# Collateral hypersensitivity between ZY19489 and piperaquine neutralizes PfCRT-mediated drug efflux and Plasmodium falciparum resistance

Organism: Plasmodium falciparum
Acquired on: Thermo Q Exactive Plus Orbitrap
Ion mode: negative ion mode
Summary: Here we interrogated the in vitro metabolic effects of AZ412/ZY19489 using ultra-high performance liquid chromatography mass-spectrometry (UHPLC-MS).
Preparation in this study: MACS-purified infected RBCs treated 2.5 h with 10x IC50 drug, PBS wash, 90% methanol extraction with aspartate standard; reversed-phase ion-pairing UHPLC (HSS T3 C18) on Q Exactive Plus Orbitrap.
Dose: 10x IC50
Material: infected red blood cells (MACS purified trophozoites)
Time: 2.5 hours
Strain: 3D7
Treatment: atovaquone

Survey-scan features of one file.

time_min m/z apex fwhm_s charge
14.34 474.035 1.2e5 6 -
14.35 174.940 1.0e5 2 -
14.36 112.041 6.2e4 8 -
14.37 174.975 6.8e4 4 -
14.37 174.934 6.2e4 3 -
14.38 334.959 1.5e5 4 -
14.38 192.972 9.6e4 6 -
14.38 278.111 7.9e4 10 -
14.39 342.940 4.3e5 5 1
14.39 279.107 1.7e5 8 1
14.39 256.961 1.6e5 58 -
14.39 185.082 1.3e5 17 1
14.39 260.151 1.2e5 40 1
14.39 518.905 7.2e4 5 -
14.39 153.056 5.4e4 11 -
14.40 200.130 1.1e5 18 -
14.43 203.057 1.3e5 12 -
14.44 156.067 6.9e4 24 -
14.44 246.135 6.1e4 65 -
14.47 171.067 5.2e5 7 1
14.48 601.988 3.9e5 6 1
14.49 276.989 3.6e5 6 1
14.50 160.936 1.1e5 62 -
14.50 211.098 9.7e4 8 -
14.51 161.082 3.1e5 8 1
14.51 174.961 1.0e5 15 -
14.55 191.093 2.8e5 17 -
14.55 664.120 9.5e4 7 1
14.55 303.084 5.6e4 6 -
14.56 281.123 8.0e4 7 -
14.57 165.039 5.6e4 11 -
14.58 259.098 1.4e5 7 -
14.59 189.095 3.0e5 9 1
14.59 251.112 1.5e5 9 -
14.59 258.102 1.1e5 7 -
14.59 261.097 8.5e4 15 -
14.59 304.080 8.2e4 5 -
14.59 188.098 8.0e4 9 -
14.59 250.116 7.9e4 9 -
14.59 219.124 7.5e4 7 -
14.63 286.240 4.8e5 10 1
14.63 199.062 1.0e5 8 -
14.67 215.177 6.8e4 28 -
14.67 199.098 6.2e4 16 -
14.68 196.977 1.1e5 6 -
14.70 415.356 2.7e5 10 1
14.72 401.340 8.9e4 43 1
14.73 305.046 3.7e5 6 1
14.73 158.083 9.4e4 17 -
14.74 272.115 1.4e5 6 1
14.75 422.089 3.4e5 6 1
14.75 157.051 1.1e5 8 -
14.75 228.125 9.9e4 9 -
14.77 268.120 5.2e5 7 1
14.78 217.004 4.0e5 74 1
14.78 233.104 3.1e5 41 -
14.78 211.098 2.0e5 9 1
14.78 182.989 1.6e5 23 -
14.78 219.088 1.0e5 66 -
14.78 203.035 1.0e5 30 -
14.78 303.084 9.0e4 5 -
14.78 169.049 8.0e4 71 -
14.78 174.961 7.7e4 13 -
14.78 163.041 6.3e4 6 -
14.79 155.002 1.0e5 75 -
14.82 202.988 5.8e4 67 -
14.84 205.072 1.0e5 7 -
14.84 174.954 9.2e4 7 -
14.84 313.130 7.5e4 10 -
14.84 292.178 5.9e4 21 -
14.86 198.078 3.9e5 7 1
14.87 174.961 6.6e4 34 -
14.88 355.262 2.2e5 9 1
14.88 481.086 1.2e5 7 1
14.88 163.062 9.6e4 7 -
14.88 344.136 8.3e4 6 -
14.88 335.109 7.8e4 5 -
14.88 323.132 7.5e4 6 -
14.88 233.159 6.9e4 18 -
14.88 123.625 6.4e4 6 -
14.89 333.112 2.6e5 6 -
14.89 495.082 8.8e4 7 1
14.90 172.099 2.9e5 35 1
14.90 385.188 9.2e4 6 -
14.91 208.135 3.6e5 10 1
14.94 217.072 4.3e5 7 1
14.94 151.023 8.7e4 44 -
14.94 341.040 5.8e4 6 -
14.95 219.028 3.5e5 36 1
14.95 261.042 2.1e5 34 -
14.95 136.077 1.4e5 15 1
14.95 202.039 6.9e4 38 -
14.95 306.046 6.3e4 31 -
14.95 217.051 5.6e4 29 -
14.96 218.032 4.6e5 35 1
14.96 270.136 6.4e4 15 -
14.97 263.035 2.4e5 33 -
14.97 216.039 6.0e4 38 -
14.98 151.020 1.2e5 52 -
14.98 221.027 5.7e4 27 -
14.99 217.035 2.3e5 35 -
14.99 244.156 1.1e5 18 -
14.99 221.024 9.7e4 35 1
14.99 304.178 8.5e4 26 -
14.99 187.062 7.4e4 12 -
14.99 302.162 6.9e4 40 -
14.99 147.047 5.5e4 46 -
15.00 121.030 4.8e5 87 -
15.00 171.067 2.3e5 7 1
15.00 220.027 1.2e5 36 -
15.00 150.024 9.2e4 31 -
15.00 179.015 8.5e4 30 -
15.00 165.039 7.8e4 30 -
15.00 131.014 7.1e4 52 -
15.00 224.057 7.0e4 5 -
15.00 219.031 5.6e4 34 -
15.01 169.088 1.6e5 22 -
15.01 238.038 1.0e5 35 -
15.04 344.136 1.2e5 6 -
15.04 323.132 1.0e5 7 1
15.04 495.082 9.4e4 7 1
15.04 175.021 6.0e4 27 -
15.05 333.112 3.6e5 6 1
15.05 163.062 1.6e5 6 -
15.05 385.188 1.2e5 6 1
15.05 123.625 9.1e4 7 -
15.06 481.086 1.5e5 7 1
15.07 195.027 1.6e5 50 -
15.07 284.115 6.5e4 6 -
15.07 174.025 5.9e4 30 -
15.07 193.035 5.8e4 37 -
15.08 191.093 1.7e5 19 -
15.08 127.077 1.2e5 42 -
15.09 129.056 1.8e5 11 -
15.09 194.031 1.5e5 50 -
15.09 239.035 8.3e4 36 -
15.09 260.046 8.0e4 33 -
15.09 230.140 7.9e4 7 -
15.09 178.019 6.3e4 51 -
15.09 159.099 6.0e4 2 -
15.10 262.039 3.4e5 33 -
15.10 289.167 1.6e5 59 -
15.11 286.240 4.9e5 8 1
15.13 159.088 6.2e4 2 -
15.14 246.121 2.7e5 9 1
15.14 241.106 2.6e5 8 -
15.14 316.125 2.0e5 8 -
15.14 287.130 1.1e5 9 -
15.14 286.133 8.9e4 8 -
15.14 315.128 8.6e4 7 -
15.14 245.121 7.6e4 11 -
15.15 317.121 2.0e5 8 -
15.15 271.121 1.7e5 8 -
15.15 357.050 1.2e5 8 -
15.15 217.126 8.6e4 7 -
15.15 221.121 7.0e4 8 -
15.16 326.203 1.6e5 5 1
15.16 358.225 8.8e4 10 1
15.16 224.130 8.8e4 27 -
15.16 185.100 7.5e4 8 -
15.16 333.193 7.3e4 9 -
15.16 167.072 6.2e4 11 -
15.16 293.120 5.3e4 8 -
15.17 341.196 5.3e4 5 -
15.18 264.132 4.9e5 9 1
15.18 202.114 4.3e5 9 1
15.18 388.272 2.8e5 9 1
15.18 263.112 8.6e4 12 -
15.18 248.117 7.3e4 11 -
15.18 392.267 6.7e4 11 -
15.18 263.135 6.2e4 8 -
15.19 320.063 3.5e5 7 1
15.19 159.106 1.6e5 8 1
15.19 261.096 1.2e5 8 -
15.19 159.117 9.7e4 5 -
15.20 242.213 6.4e4 17 -
15.21 159.089 9.1e4 6 -
15.22 242.141 1.1e5 33 -
15.23 156.103 5.2e5 43 1
15.23 258.135 8.2e4 29 -
15.24 264.138 1.0e5 24 -
15.24 214.146 9.3e4 48 -
15.24 186.078 9.2e4 10 -
15.25 143.108 2.6e5 11 -
15.25 345.277 2.0e5 9 1
15.25 284.224 8.8e4 11 -
15.25 174.953 8.0e4 15 -
15.25 203.093 6.9e4 21 -
15.26 411.146 6.4e4 8 -
15.27 455.230 1.9e5 6 1
15.27 198.114 1.7e5 36 -
15.27 231.088 1.3e5 6 -
15.27 337.148 8.9e4 7 -
15.27 387.167 8.9e4 5 -
15.27 395.112 6.1e4 6 -
15.27 169.062 6.0e4 8 -
15.28 385.188 4.4e5 6 1
15.28 123.625 4.2e5 6 -
15.28 344.136 3.5e5 6 1
15.28 480.089 1.4e5 6 -
15.28 163.062 8.4e4 6 -
15.28 793.225 8.2e4 6 1
15.28 123.016 7.8e4 6 -
15.28 179.484 6.7e4 6 -
15.28 387.131 5.8e4 5 -
15.29 323.132 3.2e5 7 1
15.29 360.131 1.8e5 6 1
15.29 439.160 1.7e5 7 1
15.29 603.263 1.6e5 5 1
15.29 495.082 1.5e5 9 1
15.29 401.183 8.6e4 6 -
15.29 453.214 7.3e4 6 -
15.29 367.139 6.8e4 7 -
15.30 171.013 5.2e4 9 -
15.31 357.166 2.0e5 6 1
15.31 482.089 9.6e4 7 -
15.31 322.135 8.3e4 6 -
15.32 374.256 8.5e4 8 -
15.32 357.089 6.6e4 6 -
15.32 188.098 6.2e4 10 -
15.32 197.082 5.8e4 17 -
15.33 251.112 4.5e5 9 -
15.33 442.210 3.1e5 4 1
15.33 189.095 2.7e5 8 -
15.33 250.116 2.0e5 10 -
15.33 471.225 1.0e5 5 -
15.33 305.198 9.9e4 7 -
15.33 215.093 9.8e4 6 -
15.33 232.105 7.1e4 7 -
15.33 313.184 6.0e4 6 -
15.33 235.097 5.7e4 6 -
15.34 186.114 2.1e5 14 -
15.34 259.098 1.7e5 8 -
15.34 258.102 1.3e5 6 -
15.34 227.091 9.6e4 8 -
15.36 143.072 4.2e5 92 1
15.36 204.125 7.9e4 20 -
15.36 145.084 5.4e4 5 -
15.37 610.115 5.0e5 7 1
15.37 225.114 4.3e5 7 1
15.37 278.111 8.8e4 7 -
15.37 261.135 8.4e4 7 -
15.37 304.554 6.7e4 9 -
15.37 226.070 5.4e4 7 -
15.38 279.107 1.9e5 7 -
15.38 165.039 5.9e4 7 -
15.40 171.103 4.8e5 140 -
15.40 170.119 3.6e5 58 -
15.40 188.093 1.7e5 6 -
15.40 262.039 1.6e5 9 -
15.40 263.035 1.1e5 8 -
15.40 214.969 1.0e5 8 -
15.40 256.961 9.6e4 9 -
15.40 261.042 9.5e4 8 -
15.40 258.208 5.2e4 11 -
15.41 243.172 7.4e4 23 -
15.42 290.198 7.2e4 16 -
15.43 168.104 1.9e5 8 1
15.43 657.944 7.7e4 6 -
15.43 503.961 7.4e4 5 -
15.43 359.126 5.4e4 6 -
15.44 465.984 2.2e5 6 1
15.44 152.020 7.4e4 21 -
15.45 189.077 1.6e5 7 -
15.45 399.324 1.0e5 9 1
15.46 142.088 9.8e4 8 -
15.46 281.123 9.3e4 6 -
15.46 223.021 8.7e4 6 -
15.46 127.002 8.0e4 65 -
15.47 227.130 1.0e5 8 -
15.47 276.108 8.9e4 6 -
15.48 443.230 1.8e5 8 1
15.48 579.029 1.5e5 7 1
15.48 153.016 1.1e5 21 -
15.48 202.109 8.7e4 8 -
15.48 515.215 6.0e4 4 -
15.49 457.246 2.5e5 8 1
15.49 159.067 2.2e5 4 -
15.49 344.136 2.1e5 8 1
15.49 130.945 2.0e5 17 -
15.49 495.082 1.6e5 9 1
15.49 395.153 8.8e4 8 -
15.49 473.100 8.0e4 7 -
15.49 367.139 7.7e4 10 -
15.49 322.135 7.0e4 9 -
15.49 468.225 6.8e4 6 1
15.49 627.124 6.6e4 6 -
15.50 481.086 4.5e5 8 1
15.50 385.188 2.3e5 8 1
15.50 439.160 1.8e5 8 1
15.50 360.131 1.7e5 7 1
15.50 123.625 1.7e5 5 -
15.50 328.251 8.5e4 9 -
15.50 465.231 6.4e4 9 -
15.51 323.132 3.1e5 8 1
15.51 305.161 1.2e5 7 -
15.51 337.148 1.2e5 8 -
15.51 374.927 7.3e4 6 -
15.51 457.210 6.0e4 6 -
15.51 397.061 5.6e4 7 -
15.52 409.560 1.5e5 4 -
15.52 401.183 6.7e4 9 -
15.52 558.632 5.8e4 5 2
15.53 595.278 2.5e5 7 1
15.53 297.126 1.4e5 8 1
15.53 602.267 1.3e5 7 -
15.53 480.089 1.2e5 7 -
15.53 543.967 1.1e5 5 -
15.53 793.225 7.9e4 8 1
15.53 455.230 5.9e4 9 -
15.53 431.152 5.5e4 9 -
15.54 506.974 9.6e4 6 1
15.54 697.950 7.8e4 6 1
15.57 388.946 1.6e5 6 -
15.58 411.146 1.2e5 12 1
15.58 504.945 9.7e4 7 1
15.58 410.150 9.1e4 12 1
15.58 638.033 5.9e4 7 1
15.59 300.219 8.6e4 8 1
15.59 571.081 6.8e4 5 1
15.59 616.882 5.5e4 6 -
15.59 387.167 5.4e4 14 -
15.60 748.923 1.6e5 5 1
15.60 658.927 1.1e5 7 1
15.60 362.921 8.8e4 7 -
15.60 706.878 6.8e4 5 -
15.61 552.895 1.9e5 5 1
15.61 462.900 1.6e5 7 1
15.61 290.949 7.0e4 5 -
15.62 448.903 6.1e4 7 -
15.64 303.193 2.7e5 11 -
15.64 286.167 1.4e5 16 1
15.66 771.950 3.8e5 6 1
15.66 400.946 1.9e5 6 1
15.68 350.181 6.7e4 7 -
15.69 306.193 8.6e4 11 1
15.71 603.958 3.1e5 6 1
15.71 703.937 1.5e5 9 1
15.71 524.963 1.4e5 5 1
15.71 513.975 5.7e4 7 1
15.71 612.946 5.7e4 5 -
15.71 621.931 5.6e4 6 1
15.72 620.428 1.2e5 5 1
15.72 366.929 1.0e5 7 -
15.74 480.984 3.6e5 6 1
15.74 734.866 2.6e5 7 1
15.74 282.149 1.9e5 10 1
15.77 489.996 4.1e5 6 1
15.77 357.277 8.3e4 12 1
15.77 292.178 5.3e4 19 -
15.78 360.183 5.7e4 13 1
15.80 313.130 2.8e5 7 1
15.80 359.136 5.8e4 7 1
15.81 373.152 3.3e5 7 1
15.84 300.255 1.6e5 10 1
15.85 411.397 8.0e4 10 1
15.92 391.269 8.8e4 8 1
15.93 392.265 1.9e5 7 1
15.95 275.070 1.1e5 6 1
16.00 401.340 7.0e4 23 1
16.01 415.356 1.7e5 19 1
16.04 256.229 2.3e5 8 1
16.05 652.213 9.0e4 6 1
16.06 361.272 8.8e4 10 1
16.07 301.250 1.6e5 10 1
16.07 481.086 1.2e5 7 1
16.07 454.157 6.7e4 6 -
16.08 495.082 9.0e4 7 1
16.08 367.139 6.7e4 6 1
16.08 439.160 6.6e4 6 1
16.09 263.035 2.4e5 24 -
16.09 411.146 2.3e5 6 1
16.09 261.043 2.3e5 23 -
16.09 333.112 2.3e5 6 1
16.09 410.150 1.7e5 7 1
16.09 455.153 6.4e4 6 1
16.09 603.264 6.2e4 5 1
16.09 385.188 6.2e4 7 1
16.09 344.137 5.7e4 6 1
16.10 323.132 1.5e5 7 1
16.11 371.061 1.9e5 6 1
16.11 272.115 9.0e4 7 1
16.20 348.150 1.0e5 14 1
16.26 356.209 9.6e4 11 1
16.27 270.208 1.3e5 9 1
16.27 385.309 1.0e5 13 1
16.27 260.188 9.4e4 22 -
16.27 296.188 6.3e4 10 -
16.28 399.324 2.0e5 14 1
16.29 263.035 3.6e5 18 -
16.29 261.043 3.3e5 22 -
16.29 254.214 1.0e5 9 1
16.30 260.046 1.1e5 40 -
16.30 268.229 8.2e4 9 1
16.30 475.356 7.8e4 6 1
16.30 594.007 7.8e4 7 1
16.30 382.225 7.6e4 6 1
16.30 293.035 5.4e4 7 1
16.31 293.081 1.8e5 5 1
16.31 350.199 8.0e4 6 1
